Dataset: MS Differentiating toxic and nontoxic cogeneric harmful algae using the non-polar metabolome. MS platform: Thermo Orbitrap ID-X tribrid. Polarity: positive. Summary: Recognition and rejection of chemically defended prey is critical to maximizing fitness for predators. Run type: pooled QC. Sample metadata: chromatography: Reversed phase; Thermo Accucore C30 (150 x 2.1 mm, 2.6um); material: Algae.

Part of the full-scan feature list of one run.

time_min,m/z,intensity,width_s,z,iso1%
4.53,311.237,7.7e5,4,-,-
4.53,725.518,6.5e5,5,1,54
4.53,640.530,6.5e5,5,1,51
4.54,682.541,4.4e6,4,1,44
4.54,595.472,3.8e6,4,1,38
4.54,720.562,3.7e6,4,1,44
4.54,850.617,2.3e6,5,1,66
4.54,651.439,2.2e6,6,1,43
4.54,313.274,7.3e5,5,-,-
4.55,750.586,1.7e6,5,1,69
4.55,631.540,1.2e6,6,1,45
4.55,1363.060,7.7e5,3,1,72
4.55,848.588,7.1e5,3,1,60
4.55,687.496,5.9e5,4,-,-
4.55,1061.806,5.5e5,2,-,-
4.56,173.448,6.6e5,8,-,-
4.56,761.677,5.8e5,5,-,-
4.57,660.547,1.0e6,7,-,-
4.58,424.451,4.2e6,6,1,29
4.58,703.452,5.4e5,8,1,64
4.59,1100.339,2.4e6,4,1,83
4.60,756.599,1.1e6,5,1,43
4.60,1099.318,6.4e5,4,1,84
4.60,649.515,5.8e5,6,-,-
4.61,736.609,2.5e6,4,1,49
4.61,774.609,1.1e6,4,1,48
4.61,717.651,6.3e5,4,1,52
4.62,1129.685,3.4e6,6,1,77
4.62,754.619,2.7e6,5,1,51
4.62,661.480,1.6e6,6,1,44
4.63,684.556,1.1e6,5,1,40
4.63,780.635,7.7e5,7,1,63
4.64,784.588,6.9e5,5,1,62
4.65,756.556,3.1e6,4,1,54
4.65,797.589,6.8e5,4,1,51
4.65,761.512,5.7e5,5,1,55
4.66,632.525,3.8e6,5,1,40
4.66,478.389,1.3e6,13,-,-
4.66,806.614,1.1e6,4,1,51
4.66,637.480,8.1e5,5,1,47
4.67,760.588,4.0e6,5,1,54
4.67,436.342,1.1e6,15,-,-
4.68,737.512,4.3e6,4,1,52
4.68,934.677,6.5e5,4,1,60
4.68,492.405,6.5e5,15,-,-
4.68,1004.755,6.4e5,4,1,57
4.68,1042.771,5.3e5,8,1,57
4.69,450.467,1.2e6,4,1,36
4.69,1028.755,8.5e5,7,1,70
4.70,550.629,3.5e6,5,1,42
4.70,707.703,8.0e5,7,1,53
4.70,416.373,5.4e5,15,-,-
4.71,691.635,8.9e5,5,1,46
4.71,508.582,6.0e5,4,1,28
4.72,626.512,4.5e6,4,1,42
4.72,649.588,1.1e6,4,1,47
4.72,1138.956,1.1e6,3,1,70
4.72,958.677,1.0e6,7,1,52
4.72,949.605,7.0e5,5,1,65
4.72,705.651,5.5e5,4,1,51
4.73,535.433,4.2e6,4,1,29
4.73,1047.877,3.2e6,3,1,61
4.73,749.677,1.0e6,6,1,53
4.73,530.478,8.9e5,4,1,29
4.73,986.708,5.7e5,7,-,-
4.73,542.589,8.8e5,2,-,-
4.74,602.481,5.3e5,4,1,57
4.75,475.460,1.9e6,5,1,30
4.75,775.692,1.5e6,6,1,62
4.75,843.755,1.1e6,6,1,58
4.75,987.904,8.6e5,3,1,66
4.76,780.575,1.4e6,5,1,47
4.76,1123.909,6.3e5,4,1,90
4.76,527.570,5.8e5,5,-,-
4.77,498.536,3.1e6,5,1,40
4.77,993.053,1.3e6,4,1,63
4.77,497.515,1.1e6,5,1,37
4.77,935.250,6.6e5,5,1,69
4.78,880.666,3.3e6,4,1,56
4.78,777.549,6.0e5,4,1,50
4.78,830.651,5.4e5,4,1,37
4.79,710.572,3.4e6,5,1,49
4.79,772.594,1.9e6,4,1,50
4.79,688.551,1.5e6,4,1,52
4.79,1117.985,1.4e6,3,1,66
4.79,526.567,1.2e6,5,-,-
4.79,936.270,1.1e6,5,1,86
4.79,634.541,1.0e6,4,1,47
4.79,665.514,9.1e5,4,1,39
4.79,1041.953,9.1e5,4,1,73
4.79,1063.935,8.6e5,4,1,77
4.79,571.472,5.9e5,5,1,48
4.79,693.507,5.6e5,5,1,53
4.80,806.591,3.8e6,5,1,47
4.80,1199.940,1.3e6,4,1,76
4.80,1275.971,1.2e6,3,1,76
4.80,589.483,1.1e6,4,1,51
4.81,786.601,7.0e5,6,1,63
4.81,703.470,5.9e5,5,1,49
4.82,1115.924,4.3e6,4,1,81
4.82,1203.029,6.9e5,3,1,80
4.82,1583.145,6.6e5,3,1,112
4.83,1344.987,1.4e6,3,1,88
4.83,566.598,1.2e6,5,1,41
4.84,479.494,4.7e6,5,1,29
4.84,1268.956,1.0e6,4,1,107
4.84,580.614,8.0e5,4,1,56
4.84,1225.956,7.1e5,4,1,99
4.84,660.557,6.2e5,6,1,65
4.84,1349.942,5.3e5,3,1,101
4.84,1141.940,1.9e6,4,1,79
4.84,1398.989,1.3e6,5,1,121
4.84,1273.911,9.3e5,4,1,79
4.84,615.498,8.7e5,4,1,60
4.85,707.491,3.5e6,6,-,-
4.85,637.480,3.0e6,6,1,50
4.85,1294.972,2.9e6,4,1,85
4.85,747.662,2.9e6,6,1,45
4.85,1347.882,1.7e6,3,1,87
4.85,722.527,1.4e6,6,1,53
4.85,721.507,1.3e6,6,1,46
4.85,706.496,6.7e5,4,1,31
4.85,1369.938,6.1e5,5,-,-
4.85,1325.901,5.7e5,3,-,-
4.85,694.496,5.6e5,6,1,64
4.86,1299.927,2.5e6,4,1,84
4.86,1251.971,5.4e5,3,1,95
4.87,792.606,8.1e5,6,1,65
4.87,813.585,5.6e5,5,1,48
4.87,173.449,5.3e5,7,-,-
4.87,1070.757,5.2e5,4,1,44
4.88,808.630,2.3e6,4,1,55
4.90,758.572,4.2e6,4,1,50
4.90,763.528,1.0e6,4,-,-
4.92,732.556,1.1e6,6,1,55
4.93,560.467,1.3e6,6,1,39
4.93,589.502,9.3e5,6,1,22
4.93,848.272,5.4e5,4,1,49
4.95,565.423,8.6e5,5,1,40
4.95,1030.771,7.3e5,7,1,73
4.96,1054.771,1.2e6,4,1,64
4.96,1068.786,7.3e5,5,1,78
4.96,413.266,6.1e5,22,1,29
4.96,870.682,4.3e6,5,1,53
4.96,984.692,9.8e5,4,1,57
4.96,964.666,8.7e5,13,1,66
4.96,1012.724,6.7e5,4,1,82
4.96,960.692,5.8e5,7,1,67
4.96,778.559,5.6e5,6,1,40
4.97,582.509,4.0e6,4,1,36
4.97,587.465,2.7e6,4,1,38
4.97,436.342,1.3e6,17,-,-
4.97,644.525,7.7e5,6,1,38
4.97,1151.940,7.4e5,3,1,70
4.97,992.697,5.3e5,12,1,59
5.00,804.575,2.8e6,5,1,45
5.00,806.591,2.6e6,5,1,50
5.00,479.494,2.3e6,5,1,31
5.00,566.598,1.9e6,5,1,30
5.00,580.614,1.1e6,5,1,43
5.01,770.651,2.9e6,4,1,48
5.01,687.496,2.6e6,6,1,46
5.01,661.480,2.3e6,6,1,54
5.01,710.572,1.4e6,6,1,53
5.01,416.373,5.4e5,15,1,32
5.04,800.604,6.1e5,4,1,43
5.06,982.257,8.7e5,4,1,67
5.07,692.619,1.2e6,4,1,48
5.07,684.556,1.2e6,8,1,48
5.07,706.635,9.8e5,4,1,47
5.07,287.201,9.2e5,7,-,-
5.08,588.499,2.3e6,7,-,-
5.08,660.556,2.0e6,4,1,38
5.08,630.546,1.1e6,7,1,47
5.08,1251.971,1.0e6,4,1,85
5.08,615.498,8.1e5,4,-,-
5.08,650.572,5.9e5,4,1,47
5.09,492.405,7.8e5,20,-,-
5.12,1174.357,3.0e6,4,1,94
5.13,1173.337,1.8e6,4,1,110
5.14,964.724,5.4e5,6,1,83
5.15,663.496,1.6e6,6,1,41
5.15,1006.770,1.1e6,4,1,60
5.15,936.692,8.1e5,4,1,60
5.15,1020.786,7.7e5,4,1,72
5.15,620.682,7.3e5,6,1,46
5.15,800.617,6.7e5,4,1,36
5.16,735.661,1.2e6,5,1,42
5.16,606.546,6.9e5,8,1,43
5.18,717.618,8.4e5,4,1,56
5.19,616.497,1.2e6,5,1,41
5.19,703.602,1.2e6,4,1,41
5.19,789.543,8.1e5,4,1,50
5.19,693.578,6.0e5,5,1,41
5.19,784.588,2.0e6,5,1,66
5.19,761.677,2.0e6,6,1,54
5.21,741.575,1.1e6,4,1,53
5.21,629.523,5.3e5,5,1,46
5.22,1056.786,1.9e6,4,1,58
5.22,1070.802,1.2e6,5,1,86
